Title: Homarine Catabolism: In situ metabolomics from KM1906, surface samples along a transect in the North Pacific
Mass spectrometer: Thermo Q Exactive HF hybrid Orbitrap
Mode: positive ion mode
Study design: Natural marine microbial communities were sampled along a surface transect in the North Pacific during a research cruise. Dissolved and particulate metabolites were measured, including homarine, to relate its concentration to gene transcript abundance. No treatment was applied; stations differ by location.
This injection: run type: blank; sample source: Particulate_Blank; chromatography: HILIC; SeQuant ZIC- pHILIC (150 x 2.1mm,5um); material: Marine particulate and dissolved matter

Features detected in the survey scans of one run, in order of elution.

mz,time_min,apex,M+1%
199.181,17.10,3.3e4,-
336.326,17.11,4.3e4,-
211.097,17.11,2.8e4,-
99.971,17.11,2.7e4,-
74.061,17.14,9.5e4,-
370.991,17.14,6.3e4,-
334.090,17.14,5.7e4,-
227.513,17.14,3.6e4,-
178.986,17.14,3.0e4,-
122.097,17.14,2.8e4,-
234.185,17.16,3.3e4,-
135.102,17.16,3.3e4,-
426.948,17.16,3.1e4,-
199.169,17.17,4.4e4,-
103.551,17.17,4.3e4,-
178.023,17.17,4.0e4,-
502.916,17.17,3.8e4,-
278.995,17.17,3.3e4,-
102.029,17.17,3.2e4,-
198.185,17.17,3.1e4,-
192.062,17.19,2.7e4,-
183.036,17.20,4.2e4,-
99.067,17.20,3.9e4,-
227.024,17.20,3.6e4,-
118.986,17.20,3.3e4,-
183.078,17.20,3.2e4,-
136.997,17.20,2.4e4,-
228.232,17.22,3.7e4,-
353.981,17.22,3.5e4,-
161.013,17.22,2.8e4,-
247.961,17.22,2.7e4,-
455.961,17.22,2.4e4,-
142.048,17.23,5.0e4,-
227.509,17.23,4.9e4,-
354.978,17.23,2.7e4,-
289.984,17.25,3.9e4,-
239.964,17.25,3.3e4,-
151.097,17.25,3.0e4,-
262.050,17.25,2.9e4,-
257.962,17.25,2.5e4,-
219.989,17.26,3.0e4,-
536.166,17.26,2.8e4,-
498.917,17.26,2.8e4,-
201.001,17.26,2.5e4,-
212.938,17.28,4.2e4,-
242.996,17.28,3.6e4,-
121.966,17.28,3.2e4,-
109.102,17.30,3.5e4,-
164.136,17.30,3.2e4,-
229.016,17.30,3.2e4,-
84.064,17.30,2.6e4,-
103.956,17.30,2.5e4,-
274.274,17.31,4.7e4,-
97.001,17.31,3.5e4,-
626.911,17.31,3.4e4,-
159.065,17.31,2.6e4,-
128.107,17.31,2.6e4,-
208.967,17.31,2.5e4,-
104.050,17.33,4.8e4,-
261.006,17.33,4.7e4,-
96.056,17.33,4.0e4,-
603.894,17.33,3.9e4,-
649.883,17.33,3.7e4,-
229.199,17.34,4.2e4,-
88.051,17.34,3.6e4,-
208.127,17.34,2.5e4,-
498.951,17.37,9.5e4,-
254.999,17.37,4.8e4,-
336.123,17.37,4.5e4,-
73.077,17.37,2.5e4,-
455.962,17.39,3.4e4,-
188.924,17.39,3.3e4,-
105.045,17.39,3.3e4,-
452.928,17.39,3.2e4,-
74.531,17.39,2.8e4,-
543.942,17.40,4.7e4,-
131.118,17.40,3.9e4,-
230.140,17.40,3.3e4,-
213.972,17.40,3.0e4,-
137.056,17.40,3.0e4,-
145.934,17.42,5.3e4,-
499.952,17.42,4.9e4,-
226.034,17.42,3.1e4,-
279.002,17.42,2.5e4,-
267.977,17.43,5.4e4,-
498.916,17.43,3.5e4,-
115.956,17.43,2.9e4,-
98.991,17.43,2.4e4,-
127.017,17.45,3.5e4,-
81.521,17.45,2.9e4,-
242.000,17.45,2.5e4,-
420.332,17.45,2.4e4,-
123.007,17.46,8.7e4,-
316.000,17.48,5.2e4,-
503.912,17.48,4.7e4,-
65.012,17.48,3.6e4,-
304.993,17.48,3.2e4,-
242.020,17.49,7.0e4,-
398.968,17.49,4.6e4,-
141.014,17.49,2.8e4,-
